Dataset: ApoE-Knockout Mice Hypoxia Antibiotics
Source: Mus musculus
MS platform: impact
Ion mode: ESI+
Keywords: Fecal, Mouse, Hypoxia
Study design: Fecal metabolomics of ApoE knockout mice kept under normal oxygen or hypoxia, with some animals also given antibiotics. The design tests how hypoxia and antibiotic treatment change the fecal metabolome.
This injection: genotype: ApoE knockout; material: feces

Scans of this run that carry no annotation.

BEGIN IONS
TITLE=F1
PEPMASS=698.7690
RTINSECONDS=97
116.0714 7
121.0275 15
126.0549 12
148.0399 6
151.0372 7
166.0466 6
167.0331 21
179.0331 8
184.0601 6
185.0929 7
186.0749 10
196.0611 7
197.0448 19
199.0473 6
203.1016 9
204.0868 26
214.0704 12
215.0539 11
219.1331 11
228.1347 16
232.0792 12
247.1089 11
256.0819 16
274.0911 100
275.0963 10
292.1010 24
315.1704 6
316.1326 11
329.1779 5
333.1711 6
334.1435 8
366.1360 5
428.2508 12
429.2185 6
446.2612 15
449.2038 17
END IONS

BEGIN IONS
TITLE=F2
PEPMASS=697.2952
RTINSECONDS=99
121.0283 11
126.0544 10
138.0548 7
144.0653 6
151.0392 6
167.0334 29
172.0630 8
179.0325 18
182.0442 7
185.0911 9
186.0757 18
196.0604 15
197.0448 23
198.0486 6
203.1035 10
204.0870 18
214.0705 10
215.0553 15
219.1339 7
228.1312 17
232.0792 7
238.0713 6
247.1104 17
256.0818 11
274.0919 100
275.0964 14
276.0953 6
292.1012 29
316.1355 12
329.1806 7
334.1407 7
366.1408 9
428.2471 12
446.2607 20
449.2041 11
495.1799 9
END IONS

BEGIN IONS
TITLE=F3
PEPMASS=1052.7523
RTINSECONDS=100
121.0274 7
126.0556 6
130.0505 3
138.0548 11
144.0658 4
150.0602 3
166.0492 3
167.0339 15
168.0373 3
168.0650 4
178.0483 3
179.0339 4
182.0446 4
184.0607 5
186.0761 28
197.0447 15
204.0865 45
205.0911 4
214.0715 5
215.0542 4
232.0812 4
238.0710 4
256.0816 7
274.0917 100
275.0938 14
276.0989 5
292.1018 35
293.1070 5
366.1366 14
367.1428 4
495.1828 10
528.1862 4
530.2844 4
657.2401 7
731.3168 4
732.3251 3
END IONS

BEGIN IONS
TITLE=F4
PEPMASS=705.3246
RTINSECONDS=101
116.0684 9
121.0265 25
126.0536 19
138.0546 12
144.0667 17
150.0549 12
154.0540 8
166.0503 15
167.0326 26
168.0644 11
172.0622 13
179.0336 22
184.0613 9
186.0771 29
195.1129 9
196.0611 23
197.0455 39
203.1029 9
204.0867 45
214.0710 20
215.0532 17
232.0791 8
247.1105 14
256.0830 11
274.0910 100
275.0871 11
276.0974 8
292.1017 32
308.1996 13
316.1355 14
366.1385 9
449.2026 12
610.3536 8
638.3414 17
639.3452 8
671.3297 10
END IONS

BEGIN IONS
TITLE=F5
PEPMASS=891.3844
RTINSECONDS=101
114.0562 8
121.0303 12
126.0551 34
138.0529 27
144.0669 21
151.0400 15
157.0881 8
167.0337 12
168.0657 36
179.0347 20
186.0775 67
187.0865 14
197.0167 8
198.2429 8
204.0869 100
205.0883 17
213.1303 12
215.0487 10
245.0773 9
267.1227 9
274.0923 41
275.0969 15
292.1014 11
293.1053 10
296.1569 10
366.1404 39
367.1451 10
375.1872 8
454.2264 14
472.2398 50
473.2437 35
512.1813 12
560.2725 12
569.2351 9
684.3547 10
759.3779 28
END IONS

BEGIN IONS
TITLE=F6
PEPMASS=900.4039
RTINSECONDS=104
121.0295 6
126.0539 6
138.0560 6
144.0649 5
154.0447 3
167.0328 20
168.0349 5
168.0655 6
172.0610 5
179.0335 10
182.0427 4
184.0635 3
186.0761 14
196.0596 8
197.0434 16
204.0865 23
205.0888 3
214.0703 4
215.0551 10
215.1379 8
216.0599 3
216.1465 3
232.0794 4
256.0805 11
274.0917 100
275.0928 13
276.0965 3
292.1025 32
308.1943 3
366.1363 5
495.1796 3
620.3414 4
638.3474 8
852.4812 45
853.4819 26
854.4811 9
END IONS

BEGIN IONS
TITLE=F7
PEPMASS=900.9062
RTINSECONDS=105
100.0743 8
116.0720 8
138.0552 20
144.0632 9
154.0497 6
167.0329 23
168.0662 13
172.0595 7
178.0461 6
179.0305 14
186.0755 16
196.0592 11
197.0440 21
198.0790 5
204.0854 37
205.0888 6
214.0714 8
215.0541 12
215.1371 10
232.0798 7
238.0735 9
256.0805 11
274.0298 5
274.0909 100
275.0927 15
292.1014 35
293.1031 6
316.1035 5
366.1390 7
367.1498 7
391.2339 7
638.3522 10
852.4837 38
853.4822 18
854.4954 6
855.4847 5
END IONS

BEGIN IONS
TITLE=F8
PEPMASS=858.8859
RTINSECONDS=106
116.0684 3
121.0273 9
126.0528 7
138.0557 5
154.0497 5
167.0331 20
168.0654 4
179.0324 15
184.0639 3
186.0757 13
196.0603 6
197.0444 16
204.0852 19
208.0605 3
211.1441 7
214.0702 8
215.0546 9
232.0829 5
256.0809 8
274.0910 100
275.0933 17
276.0958 4
292.1013 26
293.1019 7
308.1948 5
366.1416 6
495.1764 4
522.3268 5
559.2233 3
559.3107 5
650.3811 4
656.3639 12
657.3610 4
769.4466 47
770.4471 22
771.4559 5
END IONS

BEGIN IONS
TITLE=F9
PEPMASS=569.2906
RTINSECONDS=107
86.0960 5
138.0546 8
164.1059 19
165.1091 4
178.1229 6
186.1129 6
187.1064 5
194.1173 12
195.1185 4
196.1326 40
197.1352 7
204.0861 5
210.1119 16
212.1279 13
213.0893 4
214.0709 5
217.1211 5
230.0789 4
230.1390 10
232.0824 5
240.1233 5
245.1871 21
274.0902 7
277.1920 17
307.1982 5
323.1965 100
324.1978 28
325.2085 7
335.1945 7
336.1944 4
353.2064 22
354.2097 10
371.2141 17
372.2204 7
389.2258 8
392.1837 7
END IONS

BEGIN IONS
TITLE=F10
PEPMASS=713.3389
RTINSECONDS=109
121.0279 11
126.0551 25
138.0533 16
144.0626 17
167.0340 51
168.0357 15
168.0652 16
178.0491 12
179.0337 25
183.1498 24
186.0770 35
197.0439 37
204.0870 28
211.1428 35
214.0680 15
215.0555 17
215.1391 13
216.0953 12
229.1517 11
230.1142 19
256.0821 18
274.0923 100
275.0933 15
292.1010 13
308.1950 13
349.1693 12
409.2411 17
421.2859 12
455.1656 11
522.3295 16
537.3026 18
559.3065 14
565.2281 14
656.3660 47
657.3667 25
658.2388 11
END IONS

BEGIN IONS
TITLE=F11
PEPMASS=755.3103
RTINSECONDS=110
104.0525 4
121.0282 11
126.0547 10
138.0543 6
144.0653 4
151.0391 7
166.0497 3
167.0333 19
168.0645 4
172.0601 4
178.0494 4
179.0338 11
182.0451 4
184.0595 4
185.0918 4
186.0769 13
196.0599 7
197.0448 20
203.1021 5
204.0860 22
214.0699 8
215.0538 8
229.1545 97
230.1586 11
232.0815 6
256.0812 11
274.0918 100
275.0948 12
292.1012 21
293.1053 4
316.1319 8
360.1933 17
366.1385 6
495.1808 4
562.2888 20
563.2916 7
END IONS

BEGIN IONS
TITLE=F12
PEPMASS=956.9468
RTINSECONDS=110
121.0268 6
126.0547 7
138.0548 5
144.0664 3
150.0548 2
166.0482 2
167.0338 14
168.0644 4
179.0340 6
186.0752 10
196.0600 5
197.0439 16
204.0867 20
205.0897 2
211.1456 3
214.0710 4
215.0547 6
215.1394 8
232.0800 4
256.0808 10
274.0914 100
275.0945 12
276.0951 2
292.1018 29
293.1041 5
366.1395 4
495.1821 5
650.3856 3
657.2344 3
751.4352 7
752.4346 4
END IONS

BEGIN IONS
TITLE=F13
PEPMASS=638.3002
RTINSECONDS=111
121.0274 29
126.0550 35
138.0531 17
144.0668 14
150.0578 12
151.0384 11
154.0499 20
166.0509 23
167.0338 42
168.0383 8
168.0669 13
172.0601 11
179.0329 24
182.0436 10
184.0608 11
186.0737 13
195.1136 9
196.0595 21
197.0441 48
204.0855 25
211.1436 15
214.0713 31
215.0552 20
215.1367 20
232.0823 23
256.0815 21
274.0925 100
275.0943 17
292.1032 27
308.1955 10
342.1623 16
377.1477 26
378.1440 9
409.2431 10
440.2517 9
620.3346 13
END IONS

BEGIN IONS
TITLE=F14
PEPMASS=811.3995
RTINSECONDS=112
121.0283 12
126.0547 36
138.0541 18
144.0642 14
166.0465 8
167.0338 29
168.0653 13
172.0627 6
179.0333 7
183.1507 13
186.0751 32
196.0596 12
197.0430 26
204.0864 50
205.0886 10
211.1437 10
212.1470 8
214.0694 9
215.0556 13
215.1394 28
232.0797 11
256.0812 20
274.0921 100
275.0955 10
292.1013 21
308.1959 7
316.1897 7
366.1339 8
391.2340 7
421.2787 8
522.3221 7
537.2996 8
638.3510 9
650.3840 9
751.4366 24
752.4339 11
END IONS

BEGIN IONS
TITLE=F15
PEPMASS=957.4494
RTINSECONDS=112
121.0283 10
126.0548 8
138.0561 5
144.0667 3
151.0393 5
154.0534 3
167.0341 19
168.0652 5
172.0600 3
178.0517 4
179.0351 10
182.0441 3
183.1485 3
186.0764 12
196.0614 4
197.0448 23
204.0863 30
211.1451 6
214.0704 3
215.0550 8
215.1395 6
232.0817 4
238.0737 3
256.0799 11
274.0921 100
275.0956 15
292.1015 32
293.1042 7
366.1368 8
495.1852 6
496.1858 3
650.3857 4
733.4276 3
751.4348 12
752.4388 5
852.4855 4
END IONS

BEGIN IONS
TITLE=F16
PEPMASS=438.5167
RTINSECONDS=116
91.0548 3
105.0324 4
106.0634 6
109.0306 3
114.0361 5
114.0546 3
119.0473 13
120.0797 4
125.0687 3
129.1385 6
136.0765 3
146.0612 6
146.1664 7
147.0440 100
148.0479 10
155.1180 3
160.0414 13
161.0916 5
163.1075 8
173.0741 4
189.0889 4
191.0822 3
202.1180 3
203.1164 6
204.1021 76
205.1035 10
213.1192 3
218.1151 5
221.1280 8
274.1897 4
275.1751 36
276.1783 3
292.2004 36
293.2037 7
294.2095 3
333.0950 5
END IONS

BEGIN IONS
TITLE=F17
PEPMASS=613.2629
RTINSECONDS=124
126.0220 10
199.1476 2
208.0638 8
209.1322 5
213.1629 4
227.1423 8
227.1793 3
295.2035 2
319.2412 10
320.2437 3
335.2350 2
337.2512 35
338.2543 8
460.2509 2
462.2662 100
463.2685 23
464.2695 6
478.2639 3
480.2762 18
481.2789 5
498.2838 5
536.2374 2
END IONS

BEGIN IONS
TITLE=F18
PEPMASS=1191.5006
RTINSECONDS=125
337.2524 10
338.2549 3
462.2666 100
463.2701 28
464.2643 7
478.2612 3
480.2769 64
481.2803 21
482.2788 5
498.2868 55
499.2901 17
500.2870 4
516.2971 14
517.3010 4
995.5667 2
1013.5768 11
1014.5753 8
1015.5759 3
1031.5884 11
1032.5897 7
1033.5907 3
1093.5271 3
1094.5337 2
1111.5419 9
1112.5447 5
1113.5453 2
1191.5026 2
END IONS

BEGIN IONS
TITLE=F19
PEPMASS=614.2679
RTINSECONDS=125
126.0215 10
159.1171 2
199.1472 5
208.0632 9
209.1322 5
211.1457 3
213.1643 7
225.1622 3
227.1428 10
227.1781 3
241.1945 2
309.2555 2
319.2408 14
320.2450 3
337.2510 43
338.2543 13
339.2606 2
352.1537 3
462.2663 100
463.2680 33
464.2664 8
465.2672 2
480.2762 19
481.2798 5
484.2494 2
498.2863 7
499.2877 2
502.2574 2
536.2322 3
END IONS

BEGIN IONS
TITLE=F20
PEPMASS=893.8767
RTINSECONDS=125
126.0228 5
208.0618 4
227.1423 2
228.1491 2
319.2401 4
337.2516 22
338.2543 5
462.2655 100
463.2688 30
464.2665 9
465.2691 3
480.2752 34
481.2785 13
482.2752 4
483.2768 2
498.2847 21
499.2882 9
500.2853 3
516.2947 5
END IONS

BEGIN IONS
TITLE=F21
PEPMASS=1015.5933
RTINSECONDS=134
213.1667 2
319.2424 4
337.2516 21
338.2532 5
462.2661 100
463.2689 30
464.2715 8
465.2716 3
480.2762 44
481.2779 12
482.2775 5
498.2868 22
499.2892 8
500.2862 3
516.2969 10
517.2968 3
518.2985 2
END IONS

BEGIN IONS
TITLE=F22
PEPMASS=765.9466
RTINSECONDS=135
126.0225 8
159.1154 4
199.1475 5
208.0583 6
209.1331 5
213.1664 6
214.1673 4
217.1527 4
223.1486 4
225.1597 3
227.1405 8
227.1759 4
243.1767 5
255.1498 4
273.1477 4
319.2426 15
320.2323 3
320.2572 4
337.2523 31
338.2557 13
352.1533 6
353.2465 5
400.2545 4
462.2657 100
463.2698 31
464.2650 11
465.2785 4
476.2503 4
478.2590 4
480.2757 26
481.2809 12
482.2700 4
498.2845 14
499.2844 8
516.2982 4
554.2015 4
END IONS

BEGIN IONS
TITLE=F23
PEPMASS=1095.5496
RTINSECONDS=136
126.0218 8
131.0858 4
145.1010 4
159.1175 5
161.1345 4
227.1403 5
319.2401 7
337.2143 5
337.2529 20
338.2501 7
377.2785 4
448.2571 6
462.2657 100
463.2715 33
464.2789 39
465.1313 4
465.2847 10
466.2769 9
480.2758 67
481.2797 13
482.2841 15
483.2813 7
494.2419 6
496.2676 7
498.2860 30
499.2890 23
500.2985 7
504.2779 8
516.2951 22
517.3036 5
520.2938 5
560.2585 5
676.1487 4
997.5788 5
998.5613 4
1015.5703 6
END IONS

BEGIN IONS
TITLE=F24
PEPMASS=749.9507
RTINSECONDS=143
109.1007 2
126.0198 9
133.0991 3
149.1308 3
161.1317 4
175.1478 6
177.1286 3
187.1180 2
187.1425 2
189.1662 2
199.1487 3
201.1609 14
202.1677 4
208.0628 6
215.1790 5
229.1970 2
257.1888 2
274.1146 2
288.1268 5
290.1413 3
302.1458 3
314.1443 4
322.2597 3
328.1545 4
339.2662 12
340.2695 4
342.1753 4
354.1652 4
356.1873 4
382.2002 2
464.2810 100
465.2834 31
466.2827 7
467.2753 3
482.2917 10
483.2977 2
END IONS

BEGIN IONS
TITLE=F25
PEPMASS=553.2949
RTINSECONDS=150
85.0301 28
95.0864 16
97.1031 12
107.0853 29
122.0237 24
130.0501 38
131.0869 17
135.1185 14
144.0548 12
144.1005 14
145.1083 17
149.0983 14
151.1119 12
159.1178 27
161.1324 20
162.0182 14
163.0057 11
164.0380 12
175.1473 12
183.0634 14
183.1165 12
184.0763 36
185.0840 11
187.1107 15
187.1516 16
189.1706 17
213.1636 12
221.1541 14
229.1590 16
254.1190 11
331.1869 28
332.1925 11
453.3030 17
502.2858 19
534.2587 12
553.2954 100
END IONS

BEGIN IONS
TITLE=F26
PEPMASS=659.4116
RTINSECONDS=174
99.0813 10
103.0247 9
122.0741 8
137.1345 9
139.0511 9
143.0907 9
151.1061 9
163.1022 10
165.0921 10
172.9933 10
174.0846 8
187.0746 14
209.1298 10
213.1275 8
247.0641 10
269.1974 10
275.0957 9
291.1066 8
293.2067 9
304.1608 8
312.0357 9
326.2074 9
331.9983 9
350.1162 8
363.1880 11
429.3425 12
437.1972 8
494.9095 8
528.3134 9
551.2081 8
598.3141 8
601.2430 9
615.3851 8
640.1917 15
657.3632 10
659.4105 100
END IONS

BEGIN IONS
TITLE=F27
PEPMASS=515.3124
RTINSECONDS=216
86.0966 4
104.1067 38
146.9819 27
164.9937 3
184.0731 3
216.9785 2
313.2725 26
314.2787 4
415.2217 4
459.2476 100
460.2508 12
478.3271 6
END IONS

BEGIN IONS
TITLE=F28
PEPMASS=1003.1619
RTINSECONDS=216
104.1068 36
105.1098 2
184.0730 30
459.2479 25
460.2502 7
478.3301 8
496.3393 100
497.3418 32
498.3461 7
508.3377 4
510.3542 5
518.3211 84
519.3246 21
520.3291 6
599.4379 4
991.6666 13
992.6711 8
993.6782 3
END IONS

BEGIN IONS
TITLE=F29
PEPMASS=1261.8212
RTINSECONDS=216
86.0959 3
104.1065 71
105.1103 3
184.0745 6
198.0886 3
459.2480 20
460.2518 6
496.3380 12
497.3398 5
510.3540 8
511.3502 3
515.3176 4
515.8149 4
516.3186 2
518.3211 100
519.2498 3
519.3228 31
520.3251 4
599.4362 3
762.8913 2
762.9782 8
763.4867 6
763.9872 2
764.4896 2
764.9794 3
1010.6537 11
1011.1487 15
1011.6584 7
1012.1552 6
1013.6545 40
1014.6548 16
1015.6604 5
1016.6714 3
1258.8109 4
1259.3057 6
1259.8177 5
END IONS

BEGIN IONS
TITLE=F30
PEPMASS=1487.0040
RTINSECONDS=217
104.1072 8
184.0727 11
478.3275 3
496.3399 100
497.3426 23
498.3453 4
599.4387 5
991.6711 37
992.6749 22
993.6775 7
END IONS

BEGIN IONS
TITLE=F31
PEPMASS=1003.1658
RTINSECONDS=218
104.1066 49
105.1078 2
184.0735 36
185.0731 3
459.2490 23
460.2506 8
478.3306 7
496.3398 100
497.3430 31
498.3418 5
508.3356 4
510.3552 5
518.3205 62
519.3254 18
520.3248 3
599.4359 3
991.6682 13
992.6694 6
993.6748 3
END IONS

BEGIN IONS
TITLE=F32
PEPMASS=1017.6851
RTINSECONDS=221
86.0968 2
104.1062 16
105.1119 3
111.8406 2
125.0035 2
184.0372 4
184.0732 100
185.0760 9
186.0753 4
258.1115 4
335.2193 2
459.2463 3
478.3201 4
479.3317 4
485.2604 3
496.2753 3
496.3383 52
497.3451 14
498.3333 2
505.3589 3
510.3585 2
518.3134 7
519.3258 5
520.3310 2
522.3538 33
523.3613 15
524.3141 2
524.3599 3
544.3307 9
545.3442 2
644.0308 2
1017.6842 15
END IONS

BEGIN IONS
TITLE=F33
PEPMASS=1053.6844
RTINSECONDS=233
86.0882 6
104.1072 58
105.1082 15
118.1264 5
146.9857 7
184.0746 11
185.0807 5
339.1959 5
365.8686 5
374.1847 5
426.1959 5
473.2624 25
474.2672 10
485.1281 5
485.2627 55
486.2552 12
487.2798 6
501.2472 5
504.3404 6
510.2935 5
510.3541 5
518.3214 9
522.3547 34
523.3559 19
532.2835 9
532.3364 100
532.4237 5
533.3369 24
537.3686 5
543.0546 5
544.3345 70
545.3427 21
546.3358 7
644.0016 5
1047.8199 5
1053.6847 19
END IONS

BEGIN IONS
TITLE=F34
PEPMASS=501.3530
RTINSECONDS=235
102.9661 7
104.1049 7
124.9957 7
126.0062 8
128.9878 6
144.0846 6
146.9813 7
148.0109 7
168.0166 8
172.0570 7
184.0463 5
184.0747 14
185.0800 18
186.0744 6
187.0800 7
195.0011 11
204.1434 7
207.1309 6
233.0488 7
239.9267 7
251.1248 7
315.2740 6
327.2802 9
340.2751 6
356.7728 7
437.2307 6
443.2568 16
459.2273 10
499.3772 10
501.3532 100
END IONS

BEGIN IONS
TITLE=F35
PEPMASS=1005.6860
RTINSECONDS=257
92.0203 2
104.0845 3
104.1066 15
105.0882 2
105.1090 2
174.8370 2
184.0725 44
185.0542 2
203.0012 2
258.1039 5
342.1842 2
447.2813 2
483.0688 3
484.5099 3
487.1672 2
487.2766 6
506.2869 2
506.3557 9
507.3576 5
522.3616 2
524.2199 2
524.2890 5
524.3701 100
525.3740 32
526.2906 9
526.3784 9
527.3781 3
528.2032 3
546.3478 14
780.4416 2
836.3674 2
915.5473 2
END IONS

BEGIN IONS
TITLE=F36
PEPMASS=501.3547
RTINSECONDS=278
107.0863 4
159.0836 4
165.1034 5
175.0266 4
184.0706 3
185.0679 4
186.0785 3
227.9485 4
233.1370 4
252.8691 3
273.0420 5
300.2042 4
337.2770 3
443.2689 5
501.3525 100
END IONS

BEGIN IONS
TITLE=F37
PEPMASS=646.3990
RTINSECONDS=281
165.0890 4
184.0748 7
199.0194 19
200.0262 3
451.3636 2
469.3626 100
470.3680 37
471.3726 7
627.3902 4
628.3879 2
646.4025 6
END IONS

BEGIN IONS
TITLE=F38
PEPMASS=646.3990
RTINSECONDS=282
95.0885 2
162.9877 3
165.0907 3
184.0723 10
185.0725 3
187.0758 2
199.0212 11
331.1244 2
450.3354 2
451.3469 5
468.3560 4
469.3636 100
470.2390 2
470.2779 3
470.3669 35
471.3748 6
627.3922 4
628.3964 5
644.0272 2
646.3950 7
END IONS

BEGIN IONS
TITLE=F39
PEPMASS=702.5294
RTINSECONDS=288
87.0445 8
89.0644 9
90.0595 8
98.0887 8
104.1028 10
133.0574 11
133.0850 24
140.0697 14
143.0098 7
161.1246 7
162.9039 7
175.0977 8
177.1109 21
184.0744 100
185.0763 7
219.1212 7
221.1380 7
223.1009 8
224.2087 8
239.1530 7
261.0380 7
276.2304 6
276.9982 7
279.0535 7
283.1823 6
315.1884 7
337.2636 7
350.0411 6
374.0536 8
413.8425 7
415.2427 8
435.8534 8
477.3347 7
503.3071 19
504.2896 11
699.9307 9
END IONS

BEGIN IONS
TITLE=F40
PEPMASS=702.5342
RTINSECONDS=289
104.1110 6
133.0852 10
146.9830 6
165.0797 5
177.1118 11
184.0739 100
185.0755 11
188.1001 7
215.1248 6
239.1100 6
242.1403 6
259.9395 5
265.2537 6
273.2691 6
313.2788 13
327.2064 5
327.3018 6
339.2860 5
397.9003 7
503.3026 7
518.6807 6
541.7074 6
561.5278 7
643.9911 4
END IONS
